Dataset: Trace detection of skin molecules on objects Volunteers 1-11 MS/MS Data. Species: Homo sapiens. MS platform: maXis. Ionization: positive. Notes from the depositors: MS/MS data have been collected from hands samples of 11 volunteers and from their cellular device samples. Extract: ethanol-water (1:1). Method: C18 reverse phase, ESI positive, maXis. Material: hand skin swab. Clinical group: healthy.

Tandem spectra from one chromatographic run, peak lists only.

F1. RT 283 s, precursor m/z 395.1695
x 145.089 | i 21 / x 194.082 | i 21 / x 194.154 | i 18 /
x 227.089 | i 16 / x 258.212 | i 17 / x 280.159 | i 18 /
x 286.701 | i 17 / x 310.009 | i 17 / x 314.910 | i 14 /
x 328.381 | i 27 / x 329.178 | i 18 / x 331.202 | i 20 /
x 344.099 | i 20 / x 352.928 | i 20 / x 375.201 | i 16 /
x 393.218 | i 16 / x 393.652 | i 18 / x 395.170 | i 100

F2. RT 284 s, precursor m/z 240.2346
x 86.061 | i 52 / x 107.966 | i 64 / x 181.986 | i 60 /
x 198.034 | i 64 / x 215.049 | i 90 / x 215.107 | i 52 /
x 216.966 | i 64 / x 218.028 | i 67 / x 225.184 | i 100 /
x 227.032 | i 83

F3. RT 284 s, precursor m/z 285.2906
x 113.063 | i 35 / x 127.072 | i 32 / x 127.110 | i 37 /
x 179.864 | i 31 / x 187.174 | i 23 / x 204.063 | i 5 /
x 209.192 | i 26 / x 240.231 | i 100 / x 242.229 | i 26 /
x 245.063 | i 28 / x 254.956 | i 24 / x 267.160 | i 17 /
x 269.927 | i 19

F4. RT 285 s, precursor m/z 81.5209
x 79.019 | i 100 / x 79.049 | i 24

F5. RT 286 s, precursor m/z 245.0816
x 115.074 | i 38 / x 128.951 | i 51 / x 135.003 | i 35 /
x 135.053 | i 56 / x 137.114 | i 25 / x 157.011 | i 34 /
x 203.110 | i 31 / x 227.167 | i 56 / x 245.082 | i 100

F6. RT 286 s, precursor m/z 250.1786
x 137.084 | i 42 / x 159.081 | i 32 / x 180.952 | i 27 /
x 250.179 | i 100

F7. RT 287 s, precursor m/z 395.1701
x 99.078 | i 38 / x 114.136 | i 26 / x 135.054 | i 36 /
x 161.059 | i 30 / x 205.059 | i 25 / x 294.977 | i 29 /
x 306.138 | i 40 / x 315.857 | i 24 / x 320.162 | i 31 /
x 327.035 | i 23 / x 331.202 | i 21 / x 343.907 | i 27 /
x 348.897 | i 23 / x 367.261 | i 32 / x 378.181 | i 21 /
x 393.233 | i 23 / x 393.297 | i 28 / x 395.167 | i 100

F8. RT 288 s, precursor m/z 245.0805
x 120.955 | i 25 / x 133.827 | i 26 / x 135.055 | i 59 /
x 161.986 | i 26 / x 191.148 | i 8 / x 198.180 | i 28 /
x 205.127 | i 30 / x 205.917 | i 14 / x 224.066 | i 28 /
x 227.155 | i 18 / x 245.078 | i 100

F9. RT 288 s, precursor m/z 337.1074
x 135.056 | i 86 / x 205.076 | i 100 / x 258.881 | i 76 /
x 266.910 | i 94 / x 281.886 | i 64 / x 294.178 | i 46 /
x 297.106 | i 96 / x 299.011 | i 84 / x 299.087 | i 32 /
x 299.163 | i 76 / x 299.245 | i 22 / x 333.992 | i 12 /
x 335.170 | i 64 / x 335.243 | i 74

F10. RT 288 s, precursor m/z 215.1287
x 83.874 | i 39 / x 102.970 | i 29 / x 105.055 | i 100 /
x 106.057 | i 32 / x 142.018 | i 35 / x 151.143 | i 30 /
x 180.148 | i 38 / x 203.141 | i 35 / x 203.950 | i 41 /
x 215.125 | i 30

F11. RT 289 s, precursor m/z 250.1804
x 85.102 | i 32 / x 131.110 | i 39 / x 175.038 | i 19 /
x 176.974 | i 37 / x 192.943 | i 21 / x 193.121 | i 38 /
x 195.145 | i 20 / x 200.964 | i 4 / x 209.155 | i 18 /
x 210.962 | i 21 / x 217.990 | i 40 / x 229.081 | i 42 /
x 248.046 | i 4 / x 250.178 | i 100

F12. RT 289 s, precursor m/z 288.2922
x 106.083 | i 13 / x 108.137 | i 5 / x 109.103 | i 16 /
x 113.058 | i 24 / x 161.059 | i 14 / x 188.108 | i 21 /
x 226.745 | i 13 / x 230.921 | i 21 / x 232.022 | i 18 /
x 240.953 | i 16 / x 242.251 | i 18 / x 246.901 | i 15 /
x 247.889 | i 16 / x 254.271 | i 10 / x 258.954 | i 21 /
x 271.220 | i 13 / x 286.274 | i 11 / x 288.293 | i 100

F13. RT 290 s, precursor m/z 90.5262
x 79.016 | i 96 / x 81.517 | i 34 / x 88.022 | i 100 /
x 88.429 | i 11 / x 88.525 | i 25 / x 90.523 | i 37

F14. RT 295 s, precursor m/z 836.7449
x 133.087 | i 7 / x 150.930 | i 7 / x 203.076 | i 7 /
x 236.234 | i 7 / x 273.271 | i 8 / x 294.241 | i 100 /
x 295.245 | i 12 / x 296.241 | i 7 / x 456.287 | i 7 /
x 477.076 | i 7 / x 563.396 | i 7 / x 565.488 | i 67 /
x 566.492 | i 31 / x 566.564 | i 8 / x 621.554 | i 7 /
x 673.407 | i 8 / x 673.675 | i 8 / x 699.107 | i 8

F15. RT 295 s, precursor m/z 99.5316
x 90.529 | i 100 / x 96.529 | i 89 / x 97.030 | i 85

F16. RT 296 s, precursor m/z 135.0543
x 132.050 | i 32 / x 135.052 | i 100

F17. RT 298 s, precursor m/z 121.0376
x 103.965 | i 56 / x 104.006 | i 54 / x 121.036 | i 100

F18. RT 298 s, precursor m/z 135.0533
x 121.097 | i 23 / x 135.056 | i 100

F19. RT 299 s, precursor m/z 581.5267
x 166.100 | i 27 / x 203.064 | i 14 / x 257.235 | i 12 /
x 272.055 | i 14 / x 272.259 | i 13 / x 279.277 | i 11 /
x 292.128 | i 20 / x 294.241 | i 100 / x 295.246 | i 18 /
x 296.256 | i 14 / x 297.352 | i 12 / x 415.253 | i 13 /
x 508.758 | i 12 / x 523.829 | i 12 / x 526.984 | i 16 /
x 549.314 | i 18 / x 559.118 | i 12 / x 579.331 | i 13

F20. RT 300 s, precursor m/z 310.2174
x 80.954 | i 56 / x 135.052 | i 27 / x 170.053 | i 39 /
x 171.115 | i 43 / x 191.104 | i 27 / x 197.022 | i 30 /
x 197.914 | i 60 / x 212.041 | i 55 / x 250.870 | i 40 /
x 252.900 | i 45 / x 253.150 | i 52 / x 269.242 | i 35 /
x 276.906 | i 42 / x 288.945 | i 42 / x 293.173 | i 45 /
x 299.355 | i 37 / x 308.240 | i 37 / x 310.214 | i 100

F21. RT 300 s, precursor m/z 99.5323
x 87.002 | i 50 / x 89.021 | i 68 / x 96.008 | i 100

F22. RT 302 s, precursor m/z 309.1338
x 107.962 | i 37 / x 118.919 | i 28 / x 149.091 | i 32 /
x 198.250 | i 26 / x 200.857 | i 22 / x 201.811 | i 24 /
x 210.191 | i 40 / x 226.951 | i 34 / x 235.992 | i 30 /
x 241.063 | i 29 / x 248.911 | i 36 / x 251.134 | i 24 /
x 263.939 | i 37 / x 285.947 | i 22 / x 289.148 | i 22 /
x 289.178 | i 31 / x 307.221 | i 32 / x 309.131 | i 100

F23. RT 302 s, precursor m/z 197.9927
x 106.993 | i 42 / x 120.955 | i 23 / x 128.946 | i 28 /
x 131.042 | i 23 / x 147.121 | i 50 / x 156.953 | i 40 /
x 156.971 | i 43 / x 158.973 | i 30 / x 169.069 | i 29 /
x 172.043 | i 32 / x 174.969 | i 100 / x 175.975 | i 29 /
x 180.946 | i 40 / x 188.018 | i 33 / x 194.998 | i 48

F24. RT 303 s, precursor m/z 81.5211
x 74.976 | i 29 / x 78.992 | i 9 / x 79.018 | i 100

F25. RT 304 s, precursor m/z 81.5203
x 74.950 | i 14 / x 75.079 | i 8 / x 79.019 | i 100

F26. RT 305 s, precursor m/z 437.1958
x 87.043 | i 26 / x 95.085 | i 28 / x 184.058 | i 31 /
x 202.965 | i 27 / x 222.903 | i 21 / x 250.177 | i 23 /
x 281.161 | i 30 / x 288.164 | i 26 / x 300.923 | i 25 /
x 317.190 | i 30 / x 331.224 | i 24 / x 350.094 | i 24 /
x 403.347 | i 25 / x 405.872 | i 24 / x 414.892 | i 25 /
x 426.518 | i 36 / x 435.247 | i 50 / x 437.200 | i 100

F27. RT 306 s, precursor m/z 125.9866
x 84.963 | i 100 / x 102.972 | i 33 / x 111.993 | i 39 /
x 115.034 | i 59

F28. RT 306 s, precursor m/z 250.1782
x 119.964 | i 32 / x 160.993 | i 19 / x 182.107 | i 16 /
x 191.079 | i 39 / x 198.908 | i 11 / x 209.031 | i 20 /
x 226.963 | i 27 / x 228.115 | i 30 / x 250.178 | i 100

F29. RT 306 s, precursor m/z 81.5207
x 78.662 | i 14 / x 79.019 | i 100

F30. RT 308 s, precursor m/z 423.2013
x 183.125 | i 15 / x 195.101 | i 20 / x 222.251 | i 10 /
x 225.038 | i 14 / x 245.094 | i 13 / x 245.147 | i 12 /
x 270.087 | i 16 / x 272.899 | i 13 / x 299.902 | i 17 /
x 331.180 | i 9 / x 331.216 | i 8 / x 341.197 | i 11 /
x 376.655 | i 11 / x 381.192 | i 12 / x 390.930 | i 16 /
x 420.840 | i 19 / x 421.226 | i 14 / x 423.201 | i 100

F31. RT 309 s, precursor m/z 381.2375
x 171.136 | i 41 / x 210.099 | i 40 / x 237.869 | i 46 /
x 242.923 | i 42 / x 269.173 | i 100 / x 269.196 | i 70 /
x 270.176 | i 72 / x 285.998 | i 39 / x 297.102 | i 39 /
x 298.073 | i 39 / x 311.148 | i 41 / x 313.207 | i 43 /
x 314.973 | i 45 / x 333.820 | i 42 / x 341.690 | i 47 /
x 342.245 | i 53 / x 343.129 | i 37 / x 345.417 | i 46

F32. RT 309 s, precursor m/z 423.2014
x 109.066 | i 7 / x 121.040 | i 7 / x 144.993 | i 6 /
x 171.138 | i 6 / x 233.089 | i 6 / x 324.375 | i 7 /
x 332.216 | i 8 / x 337.015 | i 7 / x 345.391 | i 6 /
x 346.911 | i 6 / x 362.853 | i 7 / x 381.903 | i 8 /
x 382.264 | i 6 / x 384.211 | i 6 / x 420.244 | i 8 /
x 421.158 | i 6 / x 421.245 | i 6 / x 423.198 | i 100

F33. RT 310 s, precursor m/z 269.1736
x 97.100 | i 100 / x 165.163 | i 43 / x 216.975 | i 59 /
x 230.947 | i 79 / x 251.206 | i 71

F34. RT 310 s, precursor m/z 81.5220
x 78.929 | i 53 / x 78.959 | i 28 / x 79.018 | i 100 /
x 79.116 | i 38 / x 79.167 | i 51 / x 79.454 | i 40

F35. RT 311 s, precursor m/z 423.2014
x 127.108 | i 18 / x 149.100 | i 25 / x 151.027 | i 22 /
x 158.965 | i 25 / x 171.136 | i 22 / x 220.931 | i 17 /
x 221.051 | i 29 / x 227.161 | i 20 / x 269.176 | i 17 /
x 295.202 | i 18 / x 313.203 | i 18 / x 314.084 | i 24 /
x 335.894 | i 25 / x 365.992 | i 27 / x 384.222 | i 17 /
x 411.480 | i 27 / x 416.684 | i 22 / x 423.198 | i 100

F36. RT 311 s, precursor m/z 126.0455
x 79.866 | i 26 / x 84.959 | i 100 / x 114.535 | i 27 /
x 122.909 | i 36

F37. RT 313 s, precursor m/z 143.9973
x 77.107 | i 85 / x 102.932 | i 68 / x 103.955 | i 100 /
x 104.014 | i 66 / x 111.879 | i 32 / x 121.965 | i 68 /
x 122.021 | i 72 / x 131.963 | i 55

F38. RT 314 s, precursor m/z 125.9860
x 84.958 | i 100 / x 86.057 | i 73 / x 114.844 | i 32 /
x 114.991 | i 51 / x 115.036 | i 53 / x 115.108 | i 20

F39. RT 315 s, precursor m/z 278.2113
x 133.103 | i 73 / x 160.045 | i 10 / x 167.140 | i 47 /
x 167.196 | i 17 / x 185.927 | i 80 / x 197.016 | i 82 /
x 235.949 | i 80 / x 239.027 | i 85 / x 239.919 | i 77 /
x 248.939 | i 48 / x 250.124 | i 100 / x 254.956 | i 62 /
x 275.048 | i 62

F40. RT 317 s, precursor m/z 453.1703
x 121.040 | i 12 / x 206.048 | i 14 / x 229.948 | i 14 /
x 233.074 | i 10 / x 268.258 | i 11 / x 277.190 | i 10 /
x 329.334 | i 10 / x 340.272 | i 12 / x 353.085 | i 12 /
x 365.027 | i 9 / x 410.864 | i 10 / x 416.012 | i 11 /
x 435.250 | i 9 / x 436.309 | i 9 / x 451.084 | i 11 /
x 451.279 | i 9 / x 451.331 | i 11 / x 453.167 | i 100

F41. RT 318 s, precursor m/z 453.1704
x 141.956 | i 13 / x 157.021 | i 10 / x 173.077 | i 11 /
x 227.863 | i 12 / x 260.939 | i 12 / x 267.167 | i 10 /
x 303.260 | i 10 / x 312.142 | i 11 / x 314.935 | i 8 /
x 350.425 | i 14 / x 388.884 | i 8 / x 397.866 | i 12 /
x 404.859 | i 9 / x 407.235 | i 13 / x 409.277 | i 11 /
x 443.710 | i 9 / x 451.330 | i 10 / x 453.168 | i 100

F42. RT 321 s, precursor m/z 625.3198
x 211.077 | i 39 / x 211.098 | i 48 / x 216.943 | i 39 /
x 227.134 | i 31 / x 325.820 | i 33 / x 434.300 | i 30 /
x 437.215 | i 68 / x 438.183 | i 57 / x 438.222 | i 62 /
x 438.288 | i 31 / x 441.764 | i 26 / x 478.384 | i 30 /
x 482.211 | i 30 / x 541.070 | i 16 / x 551.969 | i 43 /
x 622.362 | i 25 / x 623.399 | i 30 / x 625.318 | i 100

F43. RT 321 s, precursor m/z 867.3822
x 185.076 | i 32 / x 301.952 | i 23 / x 389.692 | i 21 /
x 393.206 | i 19 / x 395.845 | i 19 / x 437.194 | i 17 /
x 450.375 | i 17 / x 453.170 | i 100 / x 454.164 | i 22 /
x 455.216 | i 22 / x 622.670 | i 26 / x 651.767 | i 31 /
x 662.693 | i 17 / x 662.734 | i 20 / x 719.675 | i 18 /
x 739.135 | i 21 / x 760.900 | i 22 / x 802.530 | i 18

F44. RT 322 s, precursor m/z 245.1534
x 108.968 | i 12 / x 135.047 | i 44 / x 135.072 | i 42 /
x 183.106 | i 31 / x 229.080 | i 50 / x 229.180 | i 50 /
x 245.152 | i 100

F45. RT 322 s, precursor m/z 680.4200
x 186.114 | i 7 / x 265.164 | i 8 / x 379.780 | i 6 /
x 402.493 | i 6 / x 410.239 | i 7 / x 437.144 | i 5 /
x 437.192 | i 100 / x 437.246 | i 8 / x 438.194 | i 31 /
x 438.538 | i 7 / x 439.195 | i 12 / x 439.305 | i 9 /
x 461.843 | i 6 / x 467.102 | i 6 / x 576.591 | i 6 /
x 594.765 | i 6 / x 675.994 | i 8 / x 678.846 | i 5

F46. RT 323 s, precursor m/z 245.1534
x 96.092 | i 51 / x 109.101 | i 56 / x 135.053 | i 45 /
x 169.053 | i 47 / x 169.892 | i 51 / x 176.950 | i 40 /
x 183.026 | i 37 / x 188.073 | i 52 / x 197.961 | i 40 /
x 203.070 | i 51 / x 206.102 | i 64 / x 212.235 | i 63 /
x 222.082 | i 58 / x 227.065 | i 48 / x 227.086 | i 50 /
x 227.201 | i 100 / x 233.080 | i 40 / x 245.151 | i 87

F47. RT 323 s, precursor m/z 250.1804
x 164.165 | i 85 / x 169.939 | i 97 / x 170.954 | i 41 /
x 208.973 | i 100

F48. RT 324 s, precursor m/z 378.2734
x 187.002 | i 24 / x 226.190 | i 29 / x 241.140 | i 33 /
x 243.214 | i 24 / x 266.208 | i 100 / x 267.212 | i 79 /
x 290.902 | i 34 / x 292.900 | i 22 / x 311.118 | i 31 /
x 311.169 | i 21 / x 312.134 | i 25 / x 321.665 | i 12 /
x 339.154 | i 23 / x 357.188 | i 33

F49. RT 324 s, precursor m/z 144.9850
x 84.959 | i 39 / x 103.953 | i 40 / x 103.967 | i 37 /
x 104.009 | i 48 / x 104.028 | i 39 / x 105.954 | i 32 /
x 121.970 | i 81 / x 122.015 | i 100 / x 123.022 | i 37 /
x 128.946 | i 30

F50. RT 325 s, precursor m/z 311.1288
x 123.031 | i 6 / x 142.942 | i 34 / x 161.094 | i 6 /
x 213.113 | i 10 / x 222.182 | i 5 / x 225.028 | i 10 /
x 231.047 | i 7 / x 231.873 | i 8 / x 240.921 | i 9 /
x 268.266 | i 10 / x 277.220 | i 8 / x 287.796 | i 10 /
x 295.284 | i 9 / x 296.286 | i 7 / x 309.130 | i 9 /
x 311.126 | i 100

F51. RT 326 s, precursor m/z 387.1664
x 104.008 | i 15 / x 136.921 | i 28 / x 154.931 | i 16 /
x 226.155 | i 16 / x 244.976 | i 19 / x 305.108 | i 27 /
x 305.171 | i 14 / x 325.149 | i 20 / x 341.131 | i 100 /
x 341.326 | i 15 / x 342.128 | i 38 / x 343.164 | i 19 /
x 344.139 | i 29 / x 359.137 | i 38 / x 364.143 | i 23 /
x 365.176 | i 15 / x 369.222 | i 14 / x 382.165 | i 29

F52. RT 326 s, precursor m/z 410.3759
x 85.005 | i 31 / x 123.115 | i 30 / x 125.131 | i 33 /
x 141.139 | i 37 / x 224.203 | i 33 / x 238.215 | i 30 /
x 242.954 | i 43 / x 252.232 | i 30 / x 289.259 | i 32 /
x 311.130 | i 28 / x 321.313 | i 34 / x 333.344 | i 30 /
x 338.339 | i 49 / x 344.877 | i 30 / x 352.113 | i 38 /
x 369.150 | i 33 / x 376.322 | i 53 / x 410.375 | i 100

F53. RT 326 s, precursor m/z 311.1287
x 142.939 | i 18 / x 161.094 | i 3 / x 180.179 | i 3 /
x 183.176 | i 4 / x 193.131 | i 4 / x 194.182 | i 4 /
x 208.169 | i 3 / x 233.190 | i 2 / x 246.083 | i 5 /
x 251.081 | i 3 / x 259.223 | i 4 / x 268.159 | i 3 /
x 268.268 | i 3 / x 272.174 | i 3 / x 285.255 | i 3 /
x 309.134 | i 6 / x 309.264 | i 3 / x 311.127 | i 100

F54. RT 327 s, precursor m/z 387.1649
x 136.923 | i 32 / x 154.930 | i 33 / x 164.933 | i 19 /
x 186.954 | i 22 / x 191.140 | i 20 / x 204.962 | i 22 /
x 225.159 | i 19 / x 232.926 | i 20 / x 305.107 | i 34 /
x 323.123 | i 20 / x 324.135 | i 20 / x 341.133 | i 100 /
x 343.170 | i 22 / x 346.138 | i 22 / x 348.867 | i 25 /
x 359.140 | i 51 / x 366.171 | i 20 / x 377.149 | i 23

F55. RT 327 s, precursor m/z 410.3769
x 95.094 | i 21 / x 121.963 | i 19 / x 125.100 | i 25 /
x 150.135 | i 21 / x 151.113 | i 19 / x 160.000 | i 19 /
x 193.194 | i 21 / x 209.077 | i 19 / x 308.862 | i 20 /
x 331.289 | i 31 / x 338.348 | i 34 / x 339.338 | i 21 /
x 348.324 | i 31 / x 368.364 | i 21 / x 368.390 | i 19 /
x 376.323 | i 54 / x 394.347 | i 20 / x 410.374 | i 100

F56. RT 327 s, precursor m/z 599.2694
x 89.062 | i 13 / x 142.938 | i 28 / x 144.078 | i 14 /
x 147.116 | i 19 / x 151.111 | i 11 / x 166.089 | i 17 /
x 168.111 | i 14 / x 239.147 | i 11 / x 311.123 | i 100 /
x 311.190 | i 13 / x 312.136 | i 17 / x 313.119 | i 11 /
x 315.189 | i 12 / x 329.141 | i 21 / x 440.753 | i 14 /
x 563.359 | i 11 / x 597.349 | i 13 / x 599.270 | i 63

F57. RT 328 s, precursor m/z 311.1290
x 112.010 | i 4 / x 135.119 | i 4 / x 142.938 | i 27 /
x 143.127 | i 4 / x 144.938 | i 3 / x 144.962 | i 3 /
x 160.943 | i 3 / x 184.936 | i 3 / x 185.106 | i 4 /
x 197.173 | i 4 / x 202.988 | i 4 / x 222.097 | i 3 /
x 266.150 | i 2 / x 268.257 | i 2 / x 286.917 | i 3 /
x 291.204 | i 2 / x 309.133 | i 5 / x 311.127 | i 100

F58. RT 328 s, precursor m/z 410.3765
x 99.114 | i 10 / x 100.069 | i 10 / x 235.205 | i 10 /
x 314.042 | i 10 / x 321.304 | i 15 / x 325.146 | i 12 /
x 348.334 | i 11 / x 358.333 | i 10 / x 366.174 | i 13 /
x 369.391 | i 13 / x 376.320 | i 16 / x 377.320 | i 14 /
x 378.703 | i 13 / x 390.199 | i 12 / x 394.339 | i 11 /
x 407.930 | i 10 / x 408.211 | i 14 / x 410.371 | i 100

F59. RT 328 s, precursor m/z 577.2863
x 185.797 | i 8 / x 210.122 | i 11 / x 243.050 | i 8 /
x 263.128 | i 8 / x 280.193 | i 9 / x 303.062 | i 9 /
x 304.119 | i 10 / x 311.128 | i 100 / x 312.130 | i 18 /
x 313.128 | i 9 / x 337.066 | i 11 / x 337.106 | i 94 /
x 338.114 | i 18 / x 370.248 | i 9 / x 388.998 | i 11 /
x 437.261 | i 9 / x 453.483 | i 9 / x 552.217 | i 9

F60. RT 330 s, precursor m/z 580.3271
x 163.081 | i 4 / x 245.178 | i 4 / x 280.185 | i 7 /
x 293.223 | i 4 / x 301.305 | i 4 / x 302.176 | i 4 /
x 311.124 | i 9 / x 322.262 | i 13 / x 335.942 | i 3 /
x 337.105 | i 100 / x 338.045 | i 4 / x 338.107 | i 28 /
x 338.264 | i 4 / x 339.107 | i 4 / x 395.125 | i 3 /
x 525.295 | i 4 / x 577.537 | i 4 / x 578.598 | i 4
